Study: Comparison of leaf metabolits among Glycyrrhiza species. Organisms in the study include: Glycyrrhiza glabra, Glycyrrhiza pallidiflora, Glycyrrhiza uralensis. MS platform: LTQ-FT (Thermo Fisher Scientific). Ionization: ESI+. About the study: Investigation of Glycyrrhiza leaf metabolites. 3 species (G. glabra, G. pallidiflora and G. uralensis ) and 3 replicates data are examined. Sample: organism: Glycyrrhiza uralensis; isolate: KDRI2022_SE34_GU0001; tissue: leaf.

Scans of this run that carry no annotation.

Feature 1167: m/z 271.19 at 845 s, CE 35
MZ, norm. int.
125.07, 8
135.13, 14
139.09, 16
141.15, 9
147.15, 5
155.08, 7
156.42, 3
165.05, 9
180.13, 5
183.10, 9
186.17, 5
189.96, 11
199.03, 11
203.08, 13
209.06, 100
210.83, 7
212.50, 9
215.82, 6
221.00, 4
224.95, 30
226.33, 6
227.05, 22
228.31, 8
230.01, 30
234.55, 6
235.36, 9
239.36, 7
241.58, 9
243.09, 51
245.08, 4
247.60, 7
253.19, 52
254.15, 19
255.07, 5
262.14, 23
271.04, 5

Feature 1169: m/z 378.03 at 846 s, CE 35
MZ, norm. int.
309.97, 100

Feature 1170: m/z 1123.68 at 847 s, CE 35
MZ, norm. int.
994.63, 7
1037.62, 4
1065.66, 100
1095.69, 3
1105.65, 24

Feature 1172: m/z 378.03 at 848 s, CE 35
MZ, norm. int.
309.96, 100

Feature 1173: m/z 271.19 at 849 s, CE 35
MZ, norm. int.
112.00, 7
124.99, 3
135.08, 17
139.14, 13
141.03, 8
147.26, 3
172.17, 5
179.08, 10
187.35, 4
189.55, 11
190.46, 4
194.26, 4
196.96, 5
198.96, 10
205.26, 3
206.06, 6
209.15, 100
211.28, 8
213.06, 6
215.24, 5
225.06, 14
225.98, 4
227.13, 3
229.31, 20
230.07, 20
239.59, 6
240.20, 8
243.12, 25
250.57, 3
253.08, 52
254.53, 8
258.98, 11
261.97, 9

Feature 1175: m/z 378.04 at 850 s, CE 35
MZ, norm. int.
309.97, 100

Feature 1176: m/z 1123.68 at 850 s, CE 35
MZ, norm. int.
994.63, 7
1037.66, 4
1065.66, 100
1095.67, 3
1105.68, 24

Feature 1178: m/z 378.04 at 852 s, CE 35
MZ, norm. int.
309.98, 100

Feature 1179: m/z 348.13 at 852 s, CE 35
MZ, norm. int.
123.04, 18
151.03, 29
169.05, 100
180.08, 11
186.06, 9
235.06, 3
330.62, 5

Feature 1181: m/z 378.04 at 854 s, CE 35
MZ, norm. int.
309.95, 100

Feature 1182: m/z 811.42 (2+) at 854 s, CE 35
MZ, norm. int.
666.13, 13
680.11, 47
681.00, 9
722.42, 6
723.07, 8
727.71, 4
736.64, 100
737.50, 14
787.90, 9
788.61, 12
793.22, 7
794.07, 4
801.79, 7
994.42, 4
1065.53, 7
1066.54, 4
1164.56, 16
1165.58, 10
1221.57, 5
1222.59, 5

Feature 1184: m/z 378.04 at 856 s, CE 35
MZ, norm. int.
310.00, 100

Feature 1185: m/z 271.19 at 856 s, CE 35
MZ, norm. int.
121.06, 4
122.08, 5
135.11, 26
137.35, 4
139.10, 48
140.98, 23
149.17, 6
150.07, 5
161.00, 4
170.16, 5
171.05, 4
176.63, 7
197.24, 4
205.98, 9
207.04, 9
209.06, 100
211.97, 18
212.99, 5
219.67, 4
223.09, 3
225.09, 23
227.07, 17
227.99, 5
229.01, 9
230.04, 30
238.84, 6
243.00, 29
247.58, 6
253.16, 71
254.07, 7
256.19, 8
259.07, 13
262.11, 10
262.86, 4

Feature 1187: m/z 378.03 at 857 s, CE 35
MZ, norm. int.
309.97, 100

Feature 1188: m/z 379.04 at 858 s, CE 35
MZ, norm. int.
310.00, 29
310.98, 100

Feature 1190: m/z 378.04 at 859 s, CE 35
MZ, norm. int.
309.99, 100

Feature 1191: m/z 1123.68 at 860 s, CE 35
MZ, norm. int.
994.61, 7
1037.65, 4
1065.63, 100
1066.63, 3
1095.61, 3
1105.69, 23

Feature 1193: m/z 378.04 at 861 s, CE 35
MZ, norm. int.
309.97, 100

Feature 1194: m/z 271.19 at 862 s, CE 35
MZ, norm. int.
80.92, 4
135.10, 31
139.15, 57
141.10, 17
145.19, 4
150.16, 7
169.33, 5
170.20, 6
176.93, 10
183.03, 6
190.98, 6
197.19, 4
198.32, 8
199.10, 5
203.13, 21
204.98, 8
207.09, 8
209.16, 23
211.32, 6
212.22, 18
215.39, 8
219.48, 4
225.11, 56
226.91, 20
228.09, 14
229.02, 9
229.87, 25
235.27, 21
242.99, 19
250.19, 8
251.09, 11
253.20, 100
254.23, 27
262.13, 15
262.76, 23
270.89, 13

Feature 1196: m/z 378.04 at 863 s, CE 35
MZ, norm. int.
309.99, 100

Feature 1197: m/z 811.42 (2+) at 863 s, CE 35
MZ, norm. int.
666.19, 13
680.14, 47
680.98, 11
722.42, 5
723.12, 10
727.74, 3
736.66, 100
737.52, 20
788.14, 17
788.98, 5
793.46, 5
794.13, 5
801.77, 6
994.46, 4
1065.49, 7
1066.53, 5
1164.54, 15
1165.56, 12
1166.60, 4
1221.55, 6
1222.57, 6

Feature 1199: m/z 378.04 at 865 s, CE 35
MZ, norm. int.
309.97, 100

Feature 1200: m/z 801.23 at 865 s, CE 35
MZ, norm. int.
387.16, 5
419.10, 6
479.14, 25
519.22, 11
609.24, 6
633.30, 3
651.14, 32
653.30, 7
669.24, 37
741.22, 100
783.27, 15

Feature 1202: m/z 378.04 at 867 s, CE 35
MZ, norm. int.
310.00, 100

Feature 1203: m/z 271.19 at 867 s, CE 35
MZ, norm. int.
95.03, 7
133.15, 13
134.99, 35
139.08, 100
141.10, 28
154.37, 10
158.04, 8
163.10, 9
165.10, 12
176.95, 7
179.10, 13
183.04, 14
185.18, 8
187.40, 6
188.99, 11
202.92, 28
209.02, 14
211.23, 14
212.21, 14
215.08, 6
225.15, 44
227.14, 28
229.15, 20
230.03, 33
230.80, 10
235.01, 16
237.11, 9
241.10, 18
243.02, 52
244.09, 9
247.77, 35
253.10, 85
254.18, 31
261.49, 24
262.71, 23
270.89, 10

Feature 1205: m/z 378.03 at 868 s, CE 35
MZ, norm. int.
309.95, 100

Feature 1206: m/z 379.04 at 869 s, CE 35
MZ, norm. int.
310.02, 29
311.00, 100

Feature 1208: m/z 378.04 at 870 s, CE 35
MZ, norm. int.
309.99, 100

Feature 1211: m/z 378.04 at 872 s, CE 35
MZ, norm. int.
309.97, 100

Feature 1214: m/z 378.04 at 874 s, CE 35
MZ, norm. int.
309.97, 100

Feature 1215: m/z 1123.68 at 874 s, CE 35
MZ, norm. int.
994.58, 8
1037.62, 4
1065.63, 100
1066.64, 3
1095.64, 4
1105.65, 24

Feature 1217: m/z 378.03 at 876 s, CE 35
MZ, norm. int.
309.97, 100

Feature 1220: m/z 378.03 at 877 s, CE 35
MZ, norm. int.
309.96, 100

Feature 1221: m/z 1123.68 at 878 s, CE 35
MZ, norm. int.
994.56, 7
1037.65, 4
1065.60, 100
1095.65, 3
1105.68, 24

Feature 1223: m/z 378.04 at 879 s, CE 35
MZ, norm. int.
309.96, 100

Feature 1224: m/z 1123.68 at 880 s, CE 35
MZ, norm. int.
994.60, 7
1037.64, 4
1065.64, 100
1066.67, 3
1095.63, 4
1105.69, 26

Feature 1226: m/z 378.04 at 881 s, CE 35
MZ, norm. int.
309.97, 100

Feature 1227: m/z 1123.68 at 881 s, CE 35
MZ, norm. int.
994.59, 7
1037.64, 4
1065.64, 100
1066.62, 3
1095.67, 3
1105.67, 23

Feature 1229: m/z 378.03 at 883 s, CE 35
MZ, norm. int.
309.97, 100

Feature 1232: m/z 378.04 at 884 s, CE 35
MZ, norm. int.
309.98, 100
